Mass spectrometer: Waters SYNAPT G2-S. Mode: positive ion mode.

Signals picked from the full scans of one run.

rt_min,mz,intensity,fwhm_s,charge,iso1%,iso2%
2.40,289.926,2.6e2,16,-,-,-
2.40,161.971,2.2e2,9,-,-,-
2.40,493.355,2.2e2,9,-,-,-
2.40,195.088,2.0e2,6,-,-,-
2.41,396.881,4.5e2,27,-,-,-
2.41,193.931,2.6e2,8,-,-,-
2.41,269.920,2.5e2,11,-,-,-
2.41,144.044,2.4e2,8,-,-,-
2.41,228.233,2.2e2,33,-,-,-
2.43,392.820,3.6e2,8,-,-,-
2.43,142.968,3.2e2,16,-,-,-
2.43,139.052,2.9e2,9,-,-,-
2.43,190.915,2.3e2,13,-,-,-
2.43,153.478,2.1e2,14,-,-,-
2.43,242.924,2.0e2,8,-,-,-
2.43,252.956,1.8e2,10,-,-,-
2.45,174.987,7.0e2,12,-,-,-
2.45,278.038,4.9e2,26,-,-,-
2.45,82.015,4.3e2,8,-,-,-
2.45,246.008,3.2e2,8,-,-,-
2.45,149.023,3.1e2,31,-,-,-
2.45,123.042,2.8e2,9,-,-,-
2.45,269.926,1.6e2,13,-,-,-
2.47,152.000,3.5e2,9,-,-,-
2.47,115.966,3.3e2,12,-,-,-
2.47,162.938,3.0e2,50,-,-,-
2.47,250.956,2.3e2,45,-,-,-
2.47,178.991,2.2e2,11,-,-,-
2.48,349.182,5.9e2,18,-,-,-
2.48,187.127,5.8e2,18,-,-,-
2.48,129.953,3.4e2,31,-,-,-
2.48,155.976,3.2e2,10,-,-,-
2.48,117.935,3.1e2,39,-,-,-
2.48,132.977,3.0e2,10,-,-,-
2.48,172.954,2.9e2,8,-,-,-
2.48,366.864,2.7e2,16,-,-,-
2.48,203.054,2.7e2,6,-,-,-
2.48,163.076,1.7e2,10,-,-,-
2.48,272.930,1.7e2,6,-,-,-
2.48,133.065,1.5e2,10,-,-,-
